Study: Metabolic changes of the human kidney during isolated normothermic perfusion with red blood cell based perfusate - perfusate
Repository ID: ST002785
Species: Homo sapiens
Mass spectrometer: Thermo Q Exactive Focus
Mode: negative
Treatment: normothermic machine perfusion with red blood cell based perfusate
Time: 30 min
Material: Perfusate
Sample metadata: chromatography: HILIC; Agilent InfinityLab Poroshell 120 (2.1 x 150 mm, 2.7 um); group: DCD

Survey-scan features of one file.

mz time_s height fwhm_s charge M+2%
360.742 19 3.0e5 1 - -
200.903 19 2.9e5 2 - -
359.743 19 2.8e5 1 - -
197.060 19 2.7e5 1 - -
462.668 19 2.4e5 1 1 53
138.019 19 2.4e5 1 - -
361.743 19 2.0e5 1 - -
348.898 19 1.9e5 1 - -
289.087 19 1.9e5 1 - -
397.108 19 1.9e5 1 - -
460.667 19 1.8e5 1 - -
358.743 19 1.7e5 1 - -
156.944 19 1.4e5 7 - -
227.071 19 1.4e5 2 - -
243.066 19 1.3e5 1 - -
149.060 19 1.3e5 1 - -
456.670 19 1.2e5 1 - -
337.905 19 1.2e5 1 - -
261.838 19 1.1e5 1 - -
165.055 19 1.0e5 1 - -
458.668 19 9.5e4 1 - -
560.594 19 8.9e4 2 - -
183.004 19 8.8e4 1 - -
559.595 19 8.5e4 2 - -
457.671 19 7.2e4 1 - -
225.854 19 7.1e4 1 - -
264.968 19 6.5e4 1 - -
206.163 19 6.4e4 7 - -
199.076 19 6.3e4 1 - -
166.914 19 5.6e4 2 - -
201.055 19 5.1e4 2 - -
144.045 19 5.0e4 2 - -
585.853 19 4.9e4 3 - -
297.243 19 4.3e4 5 - -
203.904 19 3.0e5 2 - -
249.970 19 3.0e5 1 - -
338.760 19 2.7e5 4 1 -
334.744 19 2.6e5 2 - -
497.632 19 2.6e5 1 1 -
261.819 19 2.6e5 1 - -
108.423 19 2.5e5 1 - -
515.635 19 2.5e5 1 - -
215.846 19 2.5e5 2 - -
600.551 19 2.4e5 1 1 -
415.696 19 2.2e5 2 - -
799.398 19 2.0e5 1 - -
438.686 19 2.0e5 3 - -
219.175 19 1.9e5 13 1 -
697.480 19 1.9e5 1 1 -
258.818 19 1.9e5 2 - -
338.837 19 1.6e5 2 - -
356.744 19 1.6e5 1 - -
459.669 19 1.5e5 1 - -
360.785 19 1.5e5 2 - -
259.864 19 1.5e5 2 - -
200.851 19 1.4e5 2 - -
300.979 19 1.4e5 1 - -
300.776 19 1.4e5 1 - -
198.931 19 1.3e5 3 - -
461.669 19 1.3e5 1 - -
597.556 19 1.3e5 1 1 -
257.846 19 1.3e5 6 - -
614.559 19 1.2e5 1 1 -
238.815 19 1.2e5 2 - -
312.790 19 1.2e5 3 - -
381.112 19 1.2e5 1 - -
562.594 19 1.1e5 1 - -
439.686 19 1.1e5 3 - -
336.742 19 1.1e5 2 - -
106.926 19 1.1e5 1 - -
86.025 19 1.1e5 1 - -
147.946 19 1.1e5 6 - -
138.890 19 1.0e5 6 - -
141.923 19 1.0e5 1 - -
100.933 19 1.0e5 1 - -
801.397 19 9.3e4 1 - -
197.856 19 9.1e4 2 - -
412.715 19 9.0e4 2 - -
538.611 19 9.0e4 2 - -
200.858 19 8.3e4 2 - -
561.593 19 7.7e4 1 - -
642.549 19 7.6e4 1 - -
660.518 19 7.4e4 1 - -
142.924 19 7.4e4 2 - -
100.926 19 7.0e4 2 - -
233.825 19 6.8e4 2 - -
346.992 19 6.5e4 2 - -
113.926 19 6.4e4 2 - -
297.781 19 6.4e4 2 - -
512.640 19 6.3e4 1 - -
94.004 19 6.3e4 1 - -
442.701 19 6.2e4 2 - -
662.517 19 5.3e4 2 - -
336.766 19 5.1e4 2 - -
556.595 19 5.0e4 1 - -
191.107 19 4.9e4 12 - -
315.771 19 4.6e4 3 - -
254.852 19 4.5e4 7 - -
242.850 19 4.4e4 1 - -
337.841 19 4.3e4 2 - -
150.056 19 4.1e4 2 - -
127.076 19 3.8e4 3 - -
332.751 19 3.6e4 3 - -
81.046 20 1.3e5 70 - -
539.611 20 6.0e4 2 - -
112.040 20 3.7e4 17 - -
436.691 20 3.4e4 4 - -
125.900 20 9.7e4 5 - -
258.864 20 9.3e4 6 - -
187.051 20 7.5e4 11 - -
420.752 20 4.0e4 6 - -
126.056 20 3.2e4 7 - -
161.108 20 1.2e5 72 - -
138.910 20 8.2e4 6 - -
127.897 20 4.8e4 5 - -
406.011 21 4.6e4 9 - -
85.999 21 2.2e5 4 - -
416.815 21 7.7e4 9 - -
112.001 22 3.3e4 15 - -
222.107 22 3.1e4 64 - -
175.124 22 7.8e4 71 - -
200.911 22 3.8e4 16 - -
162.934 22 3.6e4 5 - -
161.935 23 1.8e5 11 - -
238.912 23 1.2e5 12 - -
392.761 23 6.0e4 6 - -
96.986 23 6.7e4 4 - -
162.931 23 5.5e4 15 - -
292.836 23 2.1e5 11 - -
210.088 23 1.6e5 70 - -
224.104 24 3.1e4 65 - -
134.080 24 3.9e4 67 - -
156.921 25 1.4e5 16 - -
315.893 25 3.9e4 24 - -
293.836 25 3.6e4 11 - -
125.900 26 6.2e4 2 - -
151.043 26 3.9e4 41 - -
316.890 26 1.6e5 25 1 13
340.795 26 1.5e5 23 1 -
338.795 26 1.3e5 20 - -
337.796 26 9.9e4 24 - -
334.797 26 8.4e4 23 - -
336.795 26 6.0e4 18 - -
152.035 27 1.6e5 27 - -
339.796 27 7.5e4 22 - -
125.900 27 5.4e4 3 - -
180.078 27 5.3e4 70 - -
394.867 27 7.4e4 24 - -
96.986 27 7.4e4 6 - -
174.887 27 4.4e4 23 - -
87.045 28 3.1e5 45 1 -
342.798 28 6.5e4 18 - -
76.970 29 6.4e4 69 - -
221.874 29 5.9e4 22 - -
125.900 29 4.9e4 14 - -
223.872 30 3.4e4 26 - -
96.977 31 5.3e4 67 - -
143.915 31 5.3e4 47 - -
236.870 33 6.2e4 39 - -
162.982 33 5.1e4 69 - -
196.853 33 5.7e4 49 - -
264.944 34 3.7e4 28 - -
287.081 35 5.8e4 24 - -
194.856 35 6.3e4 47 - -
95.980 36 8.0e4 69 - -
238.870 37 1.0e5 45 - -
237.871 37 9.6e4 48 - -
242.873 37 5.7e4 35 - -
234.872 38 8.9e4 40 - -
240.871 38 1.5e5 45 - -
239.871 39 5.8e4 47 - -
118.927 42 1.4e5 24 - -
173.957 43 3.0e4 61 - -
125.900 44 4.0e4 19 - -
272.883 45 5.1e4 30 - -
92.034 45 4.4e4 65 - -
196.910 45 3.2e4 54 - -
287.081 46 6.9e4 21 - -
100.985 47 5.0e4 59 - -
192.911 47 1.3e5 63 - -
196.903 47 1.0e5 63 - -
332.084 49 5.2e4 68 - -
217.878 56 3.8e4 46 - -
276.931 58 4.4e4 56 - -
371.055 58 3.9e4 36 - -
96.986 61 8.3e4 36 - -
433.140 62 3.4e4 4 1 -
125.900 63 3.9e4 4 - -
221.067 63 3.5e4 3 - -
134.973 63 9.1e4 61 - -
200.020 63 8.7e4 4 - -
172.958 64 2.5e5 84 - -
217.976 64 4.0e4 3 - -
421.226 64 3.4e4 5 - -
134.865 66 2.1e5 34 - -
321.210 66 6.3e4 4 - -
197.020 66 4.8e4 6 - -
125.900 66 3.2e4 7 - -
204.981 66 5.7e4 4 - -
222.077 66 3.9e4 4 - -
151.040 67 2.2e5 4 1 -
337.205 67 1.1e5 3 1 -
279.163 67 8.9e4 4 1 -
381.231 67 5.7e4 3 - -
350.125 67 3.6e4 3 - -
221.104 68 2.2e5 71 - -
353.200 68 2.0e5 4 1 -
245.895 68 1.8e5 60 - -
188.986 68 1.6e5 4 - -
167.836 68 1.1e5 61 - -
206.929 68 8.3e4 4 - -
208.926 68 6.0e4 3 - -
425.258 68 3.1e4 4 - -
206.942 68 2.8e5 71 - -
397.226 68 8.9e4 4 - -
183.005 69 1.1e5 4 - -
96.986 69 7.7e4 7 - -
425.109 69 3.2e4 4 - -
441.253 70 4.4e4 3 - -
182.009 70 1.4e5 4 - -
172.991 70 9.8e4 4 - -
250.145 70 8.7e4 23 1 -
367.158 70 3.9e4 4 - -
369.174 72 5.1e4 4 - -
190.859 72 3.9e4 47 - -
155.874 72 2.9e5 5 - -
120.035 72 7.2e4 69 - -
146.908 72 6.1e4 4 - -
179.918 73 8.1e4 4 - -
178.880 73 5.9e4 3 - -
159.869 73 4.0e4 6 - -
96.986 74 7.0e4 2 - -
91.022 74 6.9e4 2 - -
154.947 74 3.6e4 65 - -
238.077 75 2.8e5 4 2 -
215.122 75 3.2e4 3 - -
98.967 76 4.6e4 65 - -
125.900 76 3.1e4 3 - -
388.155 76 4.3e4 6 - -
176.983 77 1.3e5 68 - -
192.078 77 4.2e4 69 - -
376.074 77 3.7e4 5 - -
344.037 78 3.4e4 54 - -
526.090 78 3.4e4 5 - -
194.940 78 3.4e4 55 - -
327.163 78 3.1e4 3 - -
244.101 79 3.7e4 4 - -
243.107 79 4.0e4 3 - -
360.047 79 3.8e4 5 - -
101.981 79 5.1e4 60 - -
214.047 79 3.9e4 41 - -
196.025 79 3.5e4 3 - -
171.831 80 6.5e4 61 - -
140.986 80 6.0e4 66 - -
239.158 80 3.1e4 5 - -
255.117 80 3.5e4 3 - -
152.986 81 5.3e4 3 - -
232.000 82 1.8e5 11 - -
232.993 82 9.3e4 11 - -
259.028 82 1.7e5 13 - -
225.561 82 3.2e4 3 - -
206.929 82 6.2e4 10 - -
153.103 83 1.3e5 5 - -
327.180 83 5.8e4 11 - -
225.124 83 4.1e4 4 - -
179.918 83 5.1e4 6 - -
208.926 83 4.2e4 11 - -
225.069 84 1.8e5 6 - -
159.869 84 3.3e4 7 - -
257.939 84 8.9e4 63 - -
211.097 84 3.1e4 4 - -
695.310 85 2.0e5 17 1 -
371.120 85 1.1e5 7 - -
211.046 85 1.1e5 8 - -
188.986 85 1.3e5 12 - -
182.009 85 8.7e4 10 - -
153.992 85 3.1e4 24 - -
126.905 85 1.1e5 8 - -
96.986 85 9.0e4 16 - -
183.005 85 6.5e4 10 - -
179.056 85 4.5e4 15 - -
140.009 85 3.7e4 34 - -
165.097 85 3.4e4 3 - -
172.991 86 8.5e4 10 - -
119.947 86 8.3e4 51 - -
235.120 86 6.3e4 70 - -
168.041 86 3.7e4 5 - -
144.111 86 3.1e4 66 - -
450.093 87 8.0e4 5 - -
119.061 87 8.0e4 71 - -
381.373 87 5.9e4 4 - -
388.155 87 4.0e4 4 - -
526.090 87 3.9e4 3 - -
367.358 87 3.5e4 10 - -
242.176 87 2.5e5 7 1 -
367.212 87 1.9e5 6 1 -
396.348 87 1.7e5 12 - -
233.155 87 1.7e5 20 - -
417.322 87 1.4e5 12 - -
359.083 87 1.0e5 4 - -
373.099 87 1.0e5 5 - -
452.072 87 8.9e4 4 - -
445.139 87 8.6e4 8 - -
433.102 87 7.2e4 4 - -
507.121 87 6.7e4 4 - -
415.146 87 6.6e4 6 - -
330.918 87 5.6e4 4 - -
525.112 87 4.1e4 5 - -
130.957 87 4.0e4 51 - -
156.012 87 3.8e4 67 - -
163.061 87 3.5e4 14 - -
123.056 87 2.9e5 72 - -
242.056 87 1.3e5 6 - -
357.068 87 9.6e4 8 - -
433.066 87 7.3e4 5 - -
226.024 87 5.6e4 3 - -
128.950 87 4.8e4 7 - -
300.080 87 4.6e4 4 - -
376.073 87 4.3e4 5 - -
304.034 87 3.2e4 2 - -
179.071 88 2.5e5 6 - -
449.061 88 1.2e5 6 - -
232.059 88 6.8e4 4 - -
152.986 88 6.6e4 3 - -
206.163 88 6.5e4 14 - -
519.299 88 5.3e4 2 - -
581.139 88 4.3e4 6 - -
198.954 88 3.9e4 53 - -
357.104 88 3.8e4 8 - -
257.096 88 2.2e5 5 - -
246.075 88 1.6e5 2 - -
146.025 88 8.8e4 73 - -
185.996 88 7.8e4 3 - -
116.010 88 5.9e4 70 - -
161.072 88 5.4e4 5 - -
189.861 88 4.8e4 17 - -
270.088 88 4.1e4 27 - -
359.047 88 2.5e5 4 - -
375.220 88 2.5e5 3 - -
141.011 88 2.4e5 10 - -
169.050 88 2.1e5 8 - -
329.248 88 1.5e5 5 - -
267.054 88 1.2e5 7 - -
150.009 88 1.0e5 6 - -
207.139 88 1.0e5 6 - -
355.158 88 8.8e4 2 - -
319.152 88 8.4e4 18 - -
341.250 88 7.7e4 2 - -
137.072 88 7.4e4 71 - -
243.053 88 6.6e4 4 - -
378.052 88 6.2e4 3 - -
387.097 89 2.7e5 6 1 34
539.504 89 2.6e5 2 - -
565.520 89 2.3e5 2 - -
563.504 89 2.0e5 2 - -
357.013 89 2.0e5 4 - -
363.251 89 1.9e5 4 - -
286.202 89 1.8e5 4 - -
295.264 89 1.8e5 4 - -
449.312 89 1.8e5 1 - -
329.269 89 1.7e5 4 - -
447.296 89 1.7e5 2 - -
195.139 89 1.7e5 4 - -
454.051 89 1.6e5 2 - -
216.880 89 1.5e5 34 - -
561.488 89 1.5e5 1 - -
125.061 89 1.4e5 9 - -
431.032 89 1.4e5 5 - -
316.074 89 1.4e5 7 - -
449.043 89 1.3e5 3 - -
316.057 89 1.2e5 2 - -
279.614 89 1.2e5 1 - -
285.064 89 1.2e5 6 - -
521.315 89 1.1e5 3 - -
411.384 89 1.1e5 3 - -
218.876 89 9.6e4 2 - -
521.082 89 8.6e4 4 - -
445.281 89 8.3e4 2 - -
507.030 89 8.2e4 4 - -
397.368 89 8.2e4 3 - -
433.084 89 7.8e4 8 - -
528.069 89 7.4e4 2 - -
285.028 89 7.0e4 5 - -
344.244 89 6.9e4 4 - -
144.045 89 6.7e4 7 - -
91.022 89 2.9e5 15 - -
380.032 89 2.6e5 2 - -
317.054 89 2.5e5 3 - -
377.003 89 2.0e5 2 - -
226.061 89 2.0e5 6 - -
301.060 89 1.8e5 4 - -
358.992 89 1.7e5 2 - -
318.228 89 1.7e5 4 - -
251.202 89 1.6e5 2 - -
535.473 89 1.6e5 2 - -
433.012 89 1.5e5 4 - -
242.038 89 1.5e5 3 - -
339.253 89 1.4e5 2 - -
495.299 89 1.4e5 2 - -
365.267 89 1.3e5 2 - -
